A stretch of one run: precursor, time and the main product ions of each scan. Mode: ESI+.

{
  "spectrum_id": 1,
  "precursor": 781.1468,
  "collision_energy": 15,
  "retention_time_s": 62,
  "peak_list": [[167.057, 97], [296.297, 124], [385.387, 138], [467.042, 147], [509.447, 132], [520.285, 106], [523.463, 123], [523.489, 259], [535.466, 135], [536.462, 100], [543.261, 94], [551.511, 88], [579.228, 953], [628.241, 88], [654.674, 127], [680.594, 118], [724.362, 106], [781.143, 999]]
}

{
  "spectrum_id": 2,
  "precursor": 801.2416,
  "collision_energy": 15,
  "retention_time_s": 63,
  "peak_list": [[117.950, 810], [123.151, 599], [133.910, 883], [242.929, 652], [287.281, 641], [315.993, 610], [412.505, 683], [435.014, 641], [482.217, 568], [494.795, 883], [520.182, 683], [544.148, 862], [570.372, 746], [646.343, 599], [751.601, 999], [776.148, 620], [779.318, 683], [789.122, 620]]
}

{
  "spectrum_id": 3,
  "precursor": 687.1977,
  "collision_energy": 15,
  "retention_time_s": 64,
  "peak_list": [[147.067, 373], [207.032, 390], [221.086, 766], [223.083, 520], [267.000, 459], [267.997, 366], [281.052, 836], [283.049, 645], [326.983, 438], [341.016, 424], [342.015, 999], [343.011, 463], [343.021, 626], [355.063, 454], [357.066, 391], [430.086, 523], [431.084, 690], [432.093, 539]]
}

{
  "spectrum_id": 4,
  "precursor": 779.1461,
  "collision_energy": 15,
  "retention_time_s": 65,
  "peak_list": [[135.934, 61], [157.907, 214], [188.066, 57], [240.103, 63], [370.039, 59], [407.352, 99], [509.447, 55], [519.170, 61], [523.465, 105], [537.851, 69], [570.941, 71], [618.907, 71], [622.146, 57], [659.762, 76], [671.716, 63], [710.110, 59], [727.373, 86], [779.150, 999]]
}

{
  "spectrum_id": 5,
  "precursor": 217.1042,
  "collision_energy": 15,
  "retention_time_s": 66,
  "peak_list": [[122.157, 529], [135.089, 646], [141.034, 646], [159.089, 999], [163.123, 441], [175.126, 558], [187.132, 999], [188.082, 911]]
}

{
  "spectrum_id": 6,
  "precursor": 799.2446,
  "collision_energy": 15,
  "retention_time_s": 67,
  "peak_list": [[111.042, 565], [114.072, 513], [142.896, 591], [159.162, 495], [197.033, 582], [216.124, 547], [305.303, 582], [350.177, 652], [426.386, 599], [427.145, 712], [479.912, 521], [526.355, 617], [536.443, 678], [664.953, 643], [669.475, 999], [708.880, 521], [730.032, 547], [737.483, 554]]
}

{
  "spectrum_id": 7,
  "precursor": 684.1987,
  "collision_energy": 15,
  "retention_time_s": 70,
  "peak_list": [[147.066, 270], [207.031, 371], [221.084, 531], [266.997, 423], [281.050, 303], [337.273, 417], [338.277, 323], [339.287, 758], [340.293, 195], [341.017, 999], [342.015, 384], [343.013, 186], [355.066, 251], [355.075, 134], [400.983, 211], [429.087, 507], [430.086, 137], [684.206, 166]]
}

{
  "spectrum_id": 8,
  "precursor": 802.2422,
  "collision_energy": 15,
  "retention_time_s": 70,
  "peak_list": [[201.111, 463], [201.115, 339], [202.117, 386], [219.175, 999], [220.176, 319], [228.131, 510], [273.166, 595], [313.232, 370], [328.182, 460], [401.213, 355], [484.803, 398], [513.337, 509], [560.404, 325], [573.488, 355], [667.365, 380], [781.992, 349], [782.480, 368], [783.498, 422]]
}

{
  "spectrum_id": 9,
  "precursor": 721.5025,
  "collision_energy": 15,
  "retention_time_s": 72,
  "peak_list": [[105.071, 109], [109.102, 147], [313.272, 118], [326.115, 117], [388.037, 106], [423.305, 142], [439.200, 116], [476.318, 116], [495.260, 163], [516.363, 107], [517.359, 118], [558.258, 167], [627.777, 132], [633.375, 196], [692.685, 129], [713.711, 109], [721.493, 999], [721.508, 753]]
}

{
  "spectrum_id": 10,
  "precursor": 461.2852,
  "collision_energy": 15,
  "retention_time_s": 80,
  "peak_list": [[165.049, 14], [461.285, 999]]
}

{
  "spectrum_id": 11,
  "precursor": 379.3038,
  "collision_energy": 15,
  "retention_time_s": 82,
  "peak_list": [[105.074, 680], [107.087, 426], [122.064, 443], [133.086, 999], [171.116, 851], [176.115, 443], [179.073, 432], [192.143, 522], [201.162, 959], [215.055, 715], [229.158, 477], [241.245, 443], [270.120, 454], [279.127, 590], [289.198, 522], [320.267, 613], [341.016, 454], [354.437, 636]]
}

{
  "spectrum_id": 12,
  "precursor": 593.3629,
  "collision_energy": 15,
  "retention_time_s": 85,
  "peak_list": [[593.363, 999]]
}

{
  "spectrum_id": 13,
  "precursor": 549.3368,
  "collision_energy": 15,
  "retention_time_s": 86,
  "peak_list": [[119.088, 6], [549.337, 999]]
}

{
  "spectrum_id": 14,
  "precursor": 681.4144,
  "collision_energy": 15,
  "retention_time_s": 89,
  "peak_list": [[133.086, 23], [147.066, 18], [149.044, 7], [207.031, 31], [221.083, 29], [221.089, 9], [266.998, 28], [281.049, 26], [324.981, 12], [337.272, 10], [341.017, 87], [355.068, 43], [400.983, 15], [429.087, 62], [430.089, 14], [496.270, 8], [672.981, 12], [681.415, 999]]
}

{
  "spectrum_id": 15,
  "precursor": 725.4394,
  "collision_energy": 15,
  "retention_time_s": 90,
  "peak_list": [[133.077, 5], [133.085, 19], [177.114, 15], [309.185, 6], [717.001, 24], [717.016, 7], [717.496, 13], [717.513, 11], [725.439, 999]]
}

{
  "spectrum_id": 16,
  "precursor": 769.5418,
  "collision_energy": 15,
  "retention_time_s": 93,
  "peak_list": [[117.091, 225], [119.088, 98], [133.086, 595], [161.116, 110], [176.990, 102], [177.111, 154], [195.002, 126], [246.234, 96], [405.157, 473], [432.273, 96], [495.433, 102], [579.521, 120], [599.503, 208], [671.733, 126], [761.030, 269], [761.534, 387], [769.532, 999], [769.553, 624]]
}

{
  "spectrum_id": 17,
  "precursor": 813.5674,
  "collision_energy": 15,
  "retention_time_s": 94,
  "peak_list": [[133.086, 290], [177.111, 63], [184.073, 811], [185.077, 85], [353.221, 85], [623.503, 113], [625.515, 113], [626.518, 93], [627.535, 72], [678.902, 82], [753.484, 82], [754.472, 66], [805.051, 155], [805.559, 324], [806.068, 73], [806.564, 97], [813.562, 999], [813.578, 589]]
}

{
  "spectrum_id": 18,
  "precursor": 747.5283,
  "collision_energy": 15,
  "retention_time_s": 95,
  "peak_list": [[124.999, 104], [133.086, 321], [149.137, 135], [194.026, 99], [224.160, 88], [337.275, 225], [340.284, 101], [561.480, 164], [566.207, 94], [575.498, 999], [576.495, 338], [576.507, 304], [577.509, 360], [577.519, 884], [578.519, 389], [633.220, 90], [722.167, 125], [747.530, 394]]
}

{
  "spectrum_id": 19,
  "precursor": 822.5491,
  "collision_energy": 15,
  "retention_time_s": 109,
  "peak_list": [[125.000, 68], [184.073, 999], [185.076, 51], [804.548, 68], [805.554, 34], [822.551, 105]]
}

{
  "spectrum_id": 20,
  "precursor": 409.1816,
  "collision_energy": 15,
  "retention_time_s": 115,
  "peak_list": [[100.022, 6], [135.121, 5], [185.084, 6], [207.852, 5], [248.100, 9], [253.195, 6], [293.222, 5], [321.277, 5], [409.181, 999]]
}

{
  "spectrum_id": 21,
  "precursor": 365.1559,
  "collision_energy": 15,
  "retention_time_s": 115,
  "peak_list": [[125.116, 11], [129.071, 17], [167.090, 13], [173.097, 11], [193.015, 11], [193.084, 24], [201.164, 11], [207.117, 23], [228.182, 24], [244.116, 12], [252.057, 11], [266.323, 15], [326.961, 50], [326.973, 16], [327.968, 12], [350.378, 14], [361.837, 22], [365.156, 999]]
}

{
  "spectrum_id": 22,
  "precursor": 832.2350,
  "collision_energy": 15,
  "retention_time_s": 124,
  "peak_list": [[125.000, 86], [147.066, 25], [184.073, 999], [185.077, 65], [207.033, 29], [221.085, 95], [267.000, 54], [281.049, 134], [282.051, 45], [326.964, 25], [341.015, 57], [355.067, 159], [356.069, 65], [357.071, 22], [415.033, 27], [832.228, 22]]
}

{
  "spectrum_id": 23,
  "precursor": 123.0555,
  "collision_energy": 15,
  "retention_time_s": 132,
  "peak_list": [[109.077, 131], [123.056, 999]]
}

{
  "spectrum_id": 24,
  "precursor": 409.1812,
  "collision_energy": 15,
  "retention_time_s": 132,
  "peak_list": [[120.082, 15], [127.087, 18], [135.119, 12], [185.119, 12], [203.086, 12], [233.092, 16], [244.261, 11], [261.187, 16], [273.214, 16], [294.156, 15], [315.048, 13], [335.103, 15], [346.189, 14], [348.276, 15], [351.753, 12], [369.116, 21], [382.371, 13], [409.182, 999]]
}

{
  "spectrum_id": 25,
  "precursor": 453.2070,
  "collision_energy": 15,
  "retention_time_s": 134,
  "peak_list": [[118.064, 9], [121.065, 14], [126.019, 6], [147.116, 10], [184.885, 5], [194.944, 6], [199.147, 11], [205.085, 10], [248.719, 53], [282.279, 6], [292.951, 6], [297.297, 7], [313.274, 13], [322.192, 5], [367.285, 8], [383.824, 7], [402.031, 6], [453.207, 999]]
}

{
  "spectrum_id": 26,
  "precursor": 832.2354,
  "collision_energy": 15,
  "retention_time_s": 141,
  "peak_list": [[125.000, 64], [184.073, 999], [185.077, 44], [207.031, 24], [221.084, 85], [267.000, 53], [281.051, 132], [282.051, 37], [326.963, 34], [341.017, 48], [355.069, 172], [356.076, 23], [357.067, 24], [415.031, 23], [830.557, 20]]
}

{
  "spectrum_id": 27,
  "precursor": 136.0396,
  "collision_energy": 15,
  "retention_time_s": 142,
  "peak_list": [[119.036, 999], [120.037, 720], [121.085, 848]]
}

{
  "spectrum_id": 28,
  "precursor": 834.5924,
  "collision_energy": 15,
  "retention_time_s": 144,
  "peak_list": [[125.000, 112], [147.066, 45], [184.073, 999], [185.075, 70], [207.033, 42], [221.085, 68], [266.996, 41], [281.051, 122], [282.048, 33], [283.045, 41], [341.015, 55], [342.019, 72], [355.068, 136], [356.067, 82], [357.065, 75], [358.069, 31], [400.985, 39], [834.591, 248]]
}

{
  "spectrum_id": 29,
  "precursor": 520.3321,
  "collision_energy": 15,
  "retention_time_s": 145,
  "peak_list": [[104.107, 99], [125.000, 120], [166.062, 22], [184.074, 999], [185.078, 34], [242.915, 33], [281.048, 37], [307.194, 20], [313.271, 44], [448.449, 26], [466.561, 21], [496.352, 22], [503.300, 24], [503.308, 22], [520.337, 90]]
}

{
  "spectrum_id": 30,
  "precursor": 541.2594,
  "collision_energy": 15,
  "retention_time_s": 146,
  "peak_list": [[125.000, 17], [143.083, 17], [163.035, 11], [184.073, 161], [293.209, 10], [324.193, 10], [340.313, 15], [341.141, 14], [359.247, 10], [363.301, 13], [377.255, 10], [402.265, 10], [412.293, 12], [480.276, 14], [504.266, 13], [505.255, 11], [534.423, 10], [541.260, 999]]
}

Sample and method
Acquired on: Waters SYNAPT G2-S
